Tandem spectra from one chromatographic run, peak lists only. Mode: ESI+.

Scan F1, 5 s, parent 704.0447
- LARGE, over 25%: 644.0120
- SMALL, up to 25%: 602.0189 622.0276 645.0065 646.0190 685.9846

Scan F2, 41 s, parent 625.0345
- LARGE, over 25%: 622.0286
- SMALL, up to 25%: 477.9902 540.0065 558.0174 623.0314

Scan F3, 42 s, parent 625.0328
- LARGE, over 25%: 622.0289
- SMALL, up to 25%: 477.9900 540.0060 558.0170 623.0320

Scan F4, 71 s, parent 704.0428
- LARGE, over 25%: 644.0087
- SMALL, up to 25%: 84.0809 602.0189 603.0330 622.0362 645.0151

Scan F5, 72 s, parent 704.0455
- LARGE, over 25%: 644.0106
- SMALL, up to 25%: 602.0300 645.0088 646.0145

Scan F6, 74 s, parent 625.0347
- LARGE, over 25%: 622.0287
- SMALL, up to 25%: 477.9900 540.0063 558.0174 623.0317

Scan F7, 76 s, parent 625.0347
- LARGE, over 25%: 622.0287
- SMALL, up to 25%: 477.9905 540.0064 558.0173 623.0314

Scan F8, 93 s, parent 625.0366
- LARGE, over 25%: 622.0285
- SMALL, up to 25%: 475.9936 477.9889 540.0064 558.0163 623.0312

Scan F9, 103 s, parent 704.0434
- LARGE, over 25%: 644.0140
- SMALL, up to 25%: 86.0956 602.0198 622.0171 645.0234 685.9832

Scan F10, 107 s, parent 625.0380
- LARGE, over 25%: 622.0287
- SMALL, up to 25%: 477.9894 540.0062 558.0170 623.0314

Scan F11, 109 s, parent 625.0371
- LARGE, over 25%: 622.0292
- SMALL, up to 25%: 477.9905 540.0067 558.0181 623.0322

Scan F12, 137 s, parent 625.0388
- LARGE, over 25%: 622.0284
- SMALL, up to 25%: 477.9906 540.0065 558.0178 623.0318

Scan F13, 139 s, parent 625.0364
- LARGE, over 25%: 622.0287
- SMALL, up to 25%: 477.9895 540.0067 558.0162 623.0323

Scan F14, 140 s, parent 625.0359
- LARGE, over 25%: 622.0290
- SMALL, up to 25%: 393.9716 475.9936 477.9908 540.0065 558.0186 623.0322

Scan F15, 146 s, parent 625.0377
- LARGE, over 25%: 622.0287
- SMALL, up to 25%: 477.9900 540.0069 558.0174 623.0318

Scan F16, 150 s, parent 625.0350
- LARGE, over 25%: 622.0289
- SMALL, up to 25%: 477.9897 540.0062 558.0177 623.0316

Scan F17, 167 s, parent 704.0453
- LARGE, over 25%: 644.0111
- SMALL, up to 25%: 522.7773 602.0227 645.0117

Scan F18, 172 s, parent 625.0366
- LARGE, over 25%: 622.0287
- SMALL, up to 25%: 477.9904 540.0060 558.0170 623.0315

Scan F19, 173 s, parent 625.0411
- LARGE, over 25%: 622.0291
- SMALL, up to 25%: 477.9900 540.0070 558.0171 623.0312

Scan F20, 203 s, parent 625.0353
- LARGE, over 25%: 622.0290
- SMALL, up to 25%: 477.9901 540.0059 558.0167 623.0316

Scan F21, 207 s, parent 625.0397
- LARGE, over 25%: 622.0289
- SMALL, up to 25%: 477.9892 540.0061 558.0176 623.0322

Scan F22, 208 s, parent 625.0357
- LARGE, over 25%: 622.0287
- SMALL, up to 25%: 477.9892 540.0060 558.0167 623.0312

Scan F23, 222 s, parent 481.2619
- LARGE, over 25%: 481.2614
- SMALL, up to 25%: 328.8930

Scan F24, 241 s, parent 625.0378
- LARGE, over 25%: 622.0287
- SMALL, up to 25%: 477.9906 540.0062 558.0167 623.0316

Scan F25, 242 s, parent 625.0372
- LARGE, over 25%: 622.0287
- SMALL, up to 25%: 477.9898 540.0062 558.0167 623.0316

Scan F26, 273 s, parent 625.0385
- LARGE, over 25%: 622.0292
- SMALL, up to 25%: 477.9900 540.0067 558.0180 623.0320

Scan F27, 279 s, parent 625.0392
- LARGE, over 25%: 622.0290
- SMALL, up to 25%: 477.9903 540.0067 558.0170 623.0321

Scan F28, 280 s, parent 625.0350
- LARGE, over 25%: 622.0289
- SMALL, up to 25%: 477.9897 540.0065 558.0167 623.0316

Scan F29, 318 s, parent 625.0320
- LARGE, over 25%: 622.0287
- SMALL, up to 25%: 477.9905 540.0064 558.0164 623.0318

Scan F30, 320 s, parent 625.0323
- LARGE, over 25%: 622.0287
- SMALL, up to 25%: 477.9902 540.0063 558.0174 623.0312

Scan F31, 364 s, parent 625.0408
- LARGE, over 25%: 622.0288
- SMALL, up to 25%: 477.9900 540.0066 558.0176 623.0318

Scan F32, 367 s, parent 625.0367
- LARGE, over 25%: 622.0288
- SMALL, up to 25%: 477.9911 540.0070 558.0182 623.0320

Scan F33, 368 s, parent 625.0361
- LARGE, over 25%: 622.0287
- SMALL, up to 25%: 477.9893 540.0068 558.0156 623.0310

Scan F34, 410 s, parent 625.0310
- LARGE, over 25%: 622.0289
- SMALL, up to 25%: 477.9902 540.0054 558.0167 623.0321

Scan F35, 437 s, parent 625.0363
- LARGE, over 25%: 622.0290
- SMALL, up to 25%: 393.9717 477.9907 540.0067 558.0161 623.0314

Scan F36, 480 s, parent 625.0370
- LARGE, over 25%: 622.0285
- SMALL, up to 25%: 477.9905 540.0064 558.0185 623.0314

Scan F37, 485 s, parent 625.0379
- LARGE, over 25%: 622.0287
- SMALL, up to 25%: 477.9892 540.0068 558.0166 623.0311

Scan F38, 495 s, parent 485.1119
- LARGE, over 25%: 485.1116
- SMALL, up to 25%: 227.0453

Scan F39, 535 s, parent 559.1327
- LARGE, over 25%: 559.1320
- SMALL, up to 25%: 223.0637 224.0640 225.0614 227.0454 286.0066 287.0173 288.0106 299.0619 300.0741 301.0575 356.0703 357.0681 358.0718

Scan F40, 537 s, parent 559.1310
- LARGE, over 25%: 559.1309
- SMALL, up to 25%: 223.0645 224.0640 225.0457 227.0396 285.0120 287.0089 299.0645 300.0638 301.0658 355.0728 356.0693 357.0694 358.0699

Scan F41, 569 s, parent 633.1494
- LARGE, over 25%: 633.1499
- SMALL, up to 25%: 223.0650 225.0441 225.0609 285.0097 287.0076 299.0629 301.0638 355.0696 356.0712 357.0692 358.0678 361.0302 373.1000

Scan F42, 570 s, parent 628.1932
- LARGE, over 25%: 223.0641 285.0105 299.0626 355.0705 356.0714
- SMALL, up to 25%: 224.0653 225.0440 266.9999 281.0512 300.0631 357.0684 359.0293 371.1024 429.0888

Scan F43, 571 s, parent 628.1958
- LARGE, over 25%: 223.0641 225.0452 285.0102 299.0620 355.0705 356.0703 371.1018
- SMALL, up to 25%: 73.0464 224.0643 266.9998 281.0517 286.0114 357.0690 359.0300

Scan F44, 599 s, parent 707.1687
- LARGE, over 25%: 707.1678
- SMALL, up to 25%: 149.0460 223.0635 285.0120 299.0612 301.0615 355.0720 356.0745 357.0681 358.0636 359.0293 361.0289 373.0974 431.0842

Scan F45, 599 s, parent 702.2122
- LARGE, over 25%: 223.0644 299.0624 355.0703 356.0713 357.0679 359.0291 371.1012
- SMALL, up to 25%: 225.0462 281.0542 285.0095 341.0187 360.0295 372.1022 429.0882

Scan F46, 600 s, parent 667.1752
- LARGE, over 25%: 149.0450 167.0571 225.0431 239.0949 299.0626 341.0188 355.0674 359.0284 360.0300 361.0291
- SMALL, up to 25%: 285.0142 342.0151 429.0894 430.0930

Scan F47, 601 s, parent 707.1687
- LARGE, over 25%: 707.1689
- SMALL, up to 25%: 223.0631 285.0131 286.0144 299.0624 300.0663 355.0698 356.0717 357.0671 358.0684 361.0282 371.1013 373.1003 431.0820

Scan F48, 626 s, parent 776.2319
- LARGE, over 25%: 223.0624 299.0625 355.0690 356.0717 359.0307 371.1020 429.0898
- SMALL, up to 25%: 167.0561 285.0109 297.0833 300.0666 341.0221 357.0696 372.1019

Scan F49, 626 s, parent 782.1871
- LARGE, over 25%: 782.1885
- SMALL, up to 25%: 73.0458 299.0605 300.0682 301.0570 355.0729 356.0732 357.0694 358.0651 359.0322 361.0333 372.1075 373.0995 431.0886

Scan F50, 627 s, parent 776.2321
- LARGE, over 25%: 223.0640 299.0631 355.0707 356.0711 359.0287 371.1013
- SMALL, up to 25%: 225.0441 281.0517 285.0105 297.0840 341.0206 357.0687 372.1039 429.0879

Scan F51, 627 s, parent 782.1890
- LARGE, over 25%: 782.1878
- SMALL, up to 25%: 223.0666 287.0061 299.0627 301.0613 302.0585 355.0701 356.0729 357.0664 358.0684 361.0249 373.0947 374.0981 432.0874

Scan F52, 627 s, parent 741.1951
- LARGE, over 25%: 149.0460 167.0574 225.0439 239.0955 281.0527 299.0624 300.0628 359.0287 415.0374
- SMALL, up to 25%: 147.0661 341.0176 344.9765 355.0714 360.0312

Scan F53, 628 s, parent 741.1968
- LARGE, over 25%: 147.0658 149.0447 167.0567 239.0954 281.0504 299.0627 300.0635 359.0290 415.0394
- SMALL, up to 25%: 225.0474 301.0598 341.0213 344.9791 355.0726

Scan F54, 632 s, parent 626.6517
- LARGE, over 25%: 623.0294 624.0323
- SMALL, up to 25%: 190.9016 223.0619 355.0693 415.9731 477.9945 478.9906 541.0087 542.0111 559.0124 560.0264 622.0197 625.0381

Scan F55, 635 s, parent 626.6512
- LARGE, over 25%: 623.0302 624.0303
- SMALL, up to 25%: 225.0441 299.0587 355.0731 393.9655 414.9745 456.9969 477.9955 478.9904 540.0065 541.0087 542.0103 625.0380

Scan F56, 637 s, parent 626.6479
- LARGE, over 25%: 623.0328 624.0347
- SMALL, up to 25%: 223.0652 225.0460 299.0673 355.0711 414.9798 456.9900 477.9884 478.9998 541.0098 542.0139 622.0272 625.0326

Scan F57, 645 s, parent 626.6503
- LARGE, over 25%: 623.0306 624.0333
- SMALL, up to 25%: 223.0635 299.0604 355.0755 477.9959 478.9849 479.9921 539.9993 541.0107 542.0116 559.0247 622.0300 625.0457

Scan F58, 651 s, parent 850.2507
- LARGE, over 25%: 299.0629 355.0709 356.0696 371.1004
- SMALL, up to 25%: 223.0643 285.0097 341.0171 357.0707 359.0291 360.0320 372.1025 429.0885 430.0926 445.1191

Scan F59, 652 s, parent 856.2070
- LARGE, over 25%: 299.0617 355.0688 356.0712 357.0688 373.1010 856.2073
- SMALL, up to 25%: 223.0648 300.0615 358.0669 359.0278 360.0310 361.0283 372.1016 431.0906

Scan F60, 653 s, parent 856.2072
- LARGE, over 25%: 223.0648 299.0619 355.0707 356.0709 357.0710 358.0691 373.0987 856.2051
- SMALL, up to 25%: 300.0644 301.0591 359.0290 360.0309 361.0259 372.1011

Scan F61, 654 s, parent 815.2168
- LARGE, over 25%: 149.0448 167.0559 225.0415 239.0951 281.0506 299.0617 355.0706 356.0752 357.0680
- SMALL, up to 25%: 221.0856 300.0607 341.0195 359.0284 415.0408

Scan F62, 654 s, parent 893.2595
- LARGE, over 25%: 299.0622 355.0698 356.0734 359.0266 371.1009 429.0858
- SMALL, up to 25%: 149.0455 221.0867 223.0648 281.0474 285.0121 357.0673 360.0299 361.0256

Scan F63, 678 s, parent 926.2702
- LARGE, over 25%: 299.0630 355.0707 356.0714 359.0302 371.1023 429.0892
- SMALL, up to 25%: 223.0640 281.0508 285.0097 357.0692 372.1023 373.0989 430.0920 445.1216

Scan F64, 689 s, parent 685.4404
- LARGE, over 25%: 685.4379
- SMALL, up to 25%: 165.0556 209.0816 237.1092 277.1046 295.1462

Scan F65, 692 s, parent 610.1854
- LARGE, over 25%: 239.0949 299.0614 355.0698 356.0726
- SMALL, up to 25%: 149.0452 167.0565 221.0866 225.0468 267.0042 281.0488 285.0085 286.0126 357.0782 415.0336

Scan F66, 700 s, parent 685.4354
- LARGE, over 25%: 685.4362

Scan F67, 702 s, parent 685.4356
- LARGE, over 25%: 685.4357

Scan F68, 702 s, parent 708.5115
- LARGE, over 25%: 495.2680 551.3273 552.3332 607.3939 608.3970 663.4556 664.4536
- SMALL, up to 25%: 439.2004 440.2131 496.2688 497.2721 553.3307 609.3990 665.4628

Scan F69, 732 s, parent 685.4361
- LARGE, over 25%: 685.4353
- SMALL, up to 25%: 80.9477 156.9863 158.9637 162.0093 181.0855 184.9839 216.9255 218.9162 226.9553 233.0359 252.9656 359.0342 683.6191

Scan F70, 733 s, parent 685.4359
- LARGE, over 25%: 685.4378
- SMALL, up to 25%: 156.9897 158.9661 176.0665 209.0825 216.9229 283.1111 284.1219 359.0255 361.0390 683.3535 683.4410

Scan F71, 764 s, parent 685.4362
- LARGE, over 25%: 685.4363
- SMALL, up to 25%: 90.9742 156.9878 158.9631 175.0343 184.9756 197.0799 216.9229 217.0795 226.9551 255.0219 301.1781 344.2470 683.6224

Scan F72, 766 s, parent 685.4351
- LARGE, over 25%: 685.4369
- SMALL, up to 25%: 134.0159 158.9640 226.9531 683.4451 683.6265

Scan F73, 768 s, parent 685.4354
- LARGE, over 25%: 685.4333
- SMALL, up to 25%: 90.9777 140.0667 156.9881 158.9654 204.0571 207.9573 218.9244 226.9504 283.1213 315.1092

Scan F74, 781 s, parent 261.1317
- LARGE, over 25%: 261.1304
- SMALL, up to 25%: 220.1707 259.1163

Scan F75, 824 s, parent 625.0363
- LARGE, over 25%: 622.0284
- SMALL, up to 25%: 477.9898 540.0059 558.0170 623.0314

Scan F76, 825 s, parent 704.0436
- LARGE, over 25%: 644.0114
- SMALL, up to 25%: 84.9593 97.7472 645.0140

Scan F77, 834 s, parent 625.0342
- LARGE, over 25%: 622.0291
- SMALL, up to 25%: 393.9706 477.9897 540.0065 558.0167 623.0313

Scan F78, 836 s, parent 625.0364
- LARGE, over 25%: 622.0286
- SMALL, up to 25%: 477.9901 540.0059 558.0169 623.0315

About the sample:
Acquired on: maXis
Study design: Plasma from people with and without HIV, with and without major depressive disorder (MDD), was analysed to test a low-biomass protocol. Groups cross HIV status, AIDS status and MDD history, with extraction blanks run on two plates.
Run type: blank
Study: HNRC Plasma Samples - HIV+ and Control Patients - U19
